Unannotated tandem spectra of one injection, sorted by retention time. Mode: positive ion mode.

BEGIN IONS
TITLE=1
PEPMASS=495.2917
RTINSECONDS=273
133.0802 100
89.0557 72
177.1044 45
102.0632 39
124.0750 37
144.0706 36
166.0830 17
80.0511 17
221.1280 16
146.0871 15
188.0954 14
87.0399 13
73.0251 12
155.0922 9
168.1001 8
134.0840 7
349.1685 7
393.1901 6
END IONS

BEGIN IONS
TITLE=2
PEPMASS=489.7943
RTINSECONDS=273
133.0800 100
89.0557 89
177.1042 45
124.0751 45
102.0628 43
80.0506 22
73.0255 20
146.0875 18
428.2979 18
87.0404 11
155.0925 9
166.0828 8
144.0703 8
221.1276 7
90.0598 6
178.1090 6
134.0842 6
111.0678 5
END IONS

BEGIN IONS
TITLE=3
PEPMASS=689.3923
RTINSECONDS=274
133.0825 100
177.1076 66
89.0572 63
687.7025 62
687.3615 55
166.0856 54
144.0730 48
188.0979 46
210.1104 40
232.1242 31
221.1311 30
254.1362 27
276.1486 17
124.0774 14
102.0649 14
265.1562 12
235.7891 11
146.0899 11
END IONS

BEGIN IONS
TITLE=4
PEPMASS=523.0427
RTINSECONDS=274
521.2694 100
521.5197 92
133.0825 83
89.0574 60
177.1072 52
144.0730 52
166.0853 47
188.0980 26
210.1116 19
124.0770 18
221.1328 17
102.0651 14
232.1242 14
254.1369 11
146.0897 10
481.2484 10
520.0181 9
73.0263 8
END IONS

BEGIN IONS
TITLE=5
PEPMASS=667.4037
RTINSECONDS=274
133.0824 100
177.1075 64
89.0572 45
124.0775 29
221.1326 27
155.0953 26
146.0899 21
102.0648 21
199.1196 17
87.0417 12
166.0860 12
265.1581 11
80.0521 10
175.0908 9
168.1015 9
210.1106 9
188.0984 8
232.1242 7
END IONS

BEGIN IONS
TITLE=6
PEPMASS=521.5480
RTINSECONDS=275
133.0824 100
177.1077 67
89.0573 67
144.0732 56
166.0858 46
188.0988 34
124.0775 30
102.0651 23
146.0894 20
221.1327 18
210.1115 15
232.1238 13
437.2238 10
137.0591 9
519.7645 8
393.1997 8
155.0952 8
134.0858 8
END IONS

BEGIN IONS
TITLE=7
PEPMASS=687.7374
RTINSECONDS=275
133.0825 100
177.1074 71
89.0572 64
166.0853 52
188.0983 39
144.0733 36
221.1329 29
232.1241 25
210.1107 25
155.0950 20
199.1196 18
146.0899 17
254.1359 17
124.0781 13
265.1560 12
87.0417 9
117.0886 9
131.0670 9
END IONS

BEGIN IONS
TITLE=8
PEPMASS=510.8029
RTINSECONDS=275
133.0824 100
89.0575 64
177.1073 40
102.0649 38
124.0775 37
80.0519 21
73.0266 17
146.0901 16
166.0854 14
144.0741 13
87.0417 11
155.0956 11
134.0858 9
221.1310 8
131.0659 6
188.0968 5
175.0915 5
168.1022 4
END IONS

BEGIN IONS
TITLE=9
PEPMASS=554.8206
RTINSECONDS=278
133.0848 100
89.0590 56
177.1108 56
166.0886 33
144.0757 33
124.0795 31
102.0666 25
188.1014 22
221.1365 18
146.0930 17
210.1148 14
155.0974 12
232.1281 10
168.1058 9
80.0540 9
87.0432 8
73.0273 8
134.0883 7
END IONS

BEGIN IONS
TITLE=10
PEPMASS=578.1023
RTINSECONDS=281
133.0799 100
89.0556 54
177.1041 49
124.0750 38
102.0630 34
146.0871 24
155.0924 22
221.1281 15
80.0507 13
144.0702 12
87.0398 11
199.1174 10
166.0825 10
73.0252 7
188.0940 7
131.0639 6
168.0992 6
175.0871 5
END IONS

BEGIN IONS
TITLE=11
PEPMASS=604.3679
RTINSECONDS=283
133.0717 100
89.0503 57
177.0934 53
124.0677 37
166.0725 29
102.0568 27
144.0619 24
146.0784 22
221.1147 20
188.0832 18
155.0825 18
210.0940 11
80.0459 11
87.0346 11
168.0892 11
199.1048 10
232.1053 10
175.0766 6
END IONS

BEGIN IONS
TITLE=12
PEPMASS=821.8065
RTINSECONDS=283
133.0718 100
177.0934 92
89.0498 55
166.0729 45
221.1138 35
188.0842 34
232.1052 30
210.0945 30
819.7251 25
820.0593 25
199.1040 22
175.0778 21
254.1142 20
144.0615 17
243.1229 17
265.1380 16
276.1270 12
353.1796 12
END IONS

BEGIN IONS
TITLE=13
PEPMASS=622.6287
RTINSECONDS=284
133.0809 100
177.1056 54
89.0564 49
124.0762 37
102.0637 29
146.0882 23
155.0933 20
221.1304 19
144.0715 13
166.0844 11
80.0514 11
199.1178 10
87.0407 9
168.1009 9
188.0964 9
210.1094 6
131.0650 6
73.0253 6
END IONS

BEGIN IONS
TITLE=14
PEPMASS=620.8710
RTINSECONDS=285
133.0809 100
89.0563 53
177.1053 48
124.0762 39
102.0634 27
146.0885 23
155.0935 20
221.1300 13
144.0713 10
166.0836 10
199.1180 10
87.0404 10
80.0517 9
117.0868 7
168.1006 7
131.0652 7
73.0256 6
188.0958 6
END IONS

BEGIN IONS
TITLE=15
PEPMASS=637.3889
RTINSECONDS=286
133.0917 100
177.1198 65
89.0636 54
124.0861 32
144.0832 28
102.0722 26
221.1486 24
166.0976 24
155.1051 23
146.1004 18
188.1111 15
210.1259 12
199.1344 11
232.1389 9
80.0580 9
168.1142 8
265.1731 7
134.0943 7
END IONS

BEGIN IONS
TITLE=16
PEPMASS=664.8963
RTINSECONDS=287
133.0904 100
177.1184 62
89.0627 48
124.0848 36
155.1044 28
102.0710 27
146.0989 23
221.1460 21
199.1324 14
166.0961 12
168.1125 12
87.0469 11
80.0573 11
265.1728 9
144.0819 9
131.0744 8
175.1025 7
117.0949 7
END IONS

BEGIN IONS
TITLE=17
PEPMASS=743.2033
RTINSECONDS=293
133.0945 100
177.1236 75
89.0656 47
124.0884 37
221.1529 36
146.1033 28
155.1094 25
102.0741 21
199.1384 20
168.1186 14
87.0501 12
265.1826 11
243.1676 11
190.1328 9
131.0783 9
117.0987 8
166.1013 8
175.1067 8
END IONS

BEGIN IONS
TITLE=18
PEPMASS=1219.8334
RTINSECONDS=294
813.5688 100
814.5722 53
389.2773 50
353.2554 21
815.5759 15
390.2808 13
371.2667 10
795.5578 9
407.2880 7
354.2592 5
796.5621 5
335.2442 3
372.2702 2
816.5797 2
END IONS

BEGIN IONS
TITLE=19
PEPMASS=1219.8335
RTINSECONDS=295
813.5448 100
814.5483 52
407.2766 47
389.2661 47
353.2455 15
815.5519 14
408.2795 12
390.2698 11
371.2563 9
795.5352 8
796.5396 4
354.2480 4
816.5571 3
391.2717 2
335.2361 2
372.2581 2
END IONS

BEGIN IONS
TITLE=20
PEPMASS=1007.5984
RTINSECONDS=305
177.1071 100
133.0820 75
221.1336 53
89.0562 50
265.1570 28
254.1368 25
87.0415 23
146.0885 18
276.1499 17
309.1788 17
199.1210 15
131.0681 14
168.1027 14
113.0562 13
547.3180 13
232.1249 12
749.4288 12
212.1266 12
END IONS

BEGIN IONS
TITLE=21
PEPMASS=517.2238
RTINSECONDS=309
142.9374 100
89.0595 17
133.0848 14
102.0671 8
73.0275 7
177.1105 5
124.0787 5
144.0765 4
251.0770 4
80.0533 4
87.0429 3
160.9482 3
175.0835 3
152.0598 2
207.0505 2
73.0642 2
113.0599 2
517.2224 2
END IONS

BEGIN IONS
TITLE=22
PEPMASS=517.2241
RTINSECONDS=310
142.9383 100
89.0598 15
133.0867 13
177.1101 11
124.0812 8
166.0904 7
102.0669 6
144.0758 6
144.9374 4
196.0830 4
251.0841 4
174.0716 4
161.0640 3
481.2585 3
146.0941 3
124.0380 3
131.0618 3
447.2415 3
END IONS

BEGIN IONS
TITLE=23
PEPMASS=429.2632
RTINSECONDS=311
429.2572 100
355.2631 7
356.2620 3
427.2184 3
213.1581 3
159.1170 2
119.0825 2
255.2119 2
373.2652 1
211.1500 1
145.1027 1
161.1239 1
354.2424 1
87.0425 1
353.2423 1
107.0866 1
411.2834 1
141.0885 1
END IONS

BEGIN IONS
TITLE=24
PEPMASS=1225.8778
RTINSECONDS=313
817.5720 100
818.5753 62
373.2691 37
819.5783 16
799.5620 13
374.2724 9
355.2589 9
800.5645 6
391.2795 5
781.5515 3
820.5811 2
356.2617 2
END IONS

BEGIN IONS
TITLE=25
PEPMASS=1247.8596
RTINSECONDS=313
839.5529 100
840.5565 53
431.2713 25
841.5596 14
818.5750 10
817.5721 9
632.4028 6
855.5177 6
432.2741 6
632.9055 5
426.3166 4
373.2681 4
819.5791 4
835.6022 3
837.0460 3
836.5445 3
856.5225 3
427.3196 3
END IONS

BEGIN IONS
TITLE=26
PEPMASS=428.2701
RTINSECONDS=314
355.2584 100
356.2619 28
373.2681 9
245.1507 4
337.2492 4
357.2648 3
213.1611 3
319.2381 2
411.2170 2
374.2716 2
159.1144 2
END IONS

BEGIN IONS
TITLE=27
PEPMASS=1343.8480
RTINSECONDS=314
839.5533 100
840.5569 52
841.5599 14
431.2733 3
842.5636 2
END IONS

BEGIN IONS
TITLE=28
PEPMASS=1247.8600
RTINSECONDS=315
839.5546 100
840.5580 51
431.2720 26
841.5607 14
818.5764 9
817.5740 8
632.4059 6
432.2752 6
855.5206 6
632.9052 5
426.3164 4
373.2695 4
819.5790 4
856.5231 3
835.6011 3
837.0472 3
836.5474 3
427.3214 3
END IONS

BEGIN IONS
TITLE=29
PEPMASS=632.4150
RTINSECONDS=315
355.2594 100
373.2693 46
356.2627 27
465.2478 12
374.2730 12
133.0845 10
428.2644 8
437.2667 7
177.1099 6
447.2375 6
410.2528 6
124.0794 5
89.0584 5
623.3995 5
623.9019 4
357.2663 4
428.7653 4
431.2722 4
END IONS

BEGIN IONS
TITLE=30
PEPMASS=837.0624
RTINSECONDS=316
431.2745 100
426.3198 19
432.2777 19
373.2719 15
632.4086 12
632.9097 10
817.5769 9
355.2618 6
427.3229 6
449.2852 6
818.5798 5
633.4125 5
374.2749 4
391.2826 3
433.2811 2
END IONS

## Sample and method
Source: Homo sapiens
Acquired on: maXis
Preparation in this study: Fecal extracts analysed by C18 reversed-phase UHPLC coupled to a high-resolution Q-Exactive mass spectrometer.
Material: feces
Clinical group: Crohn's disease
Project: IBD Severity Part 2 Human Samples
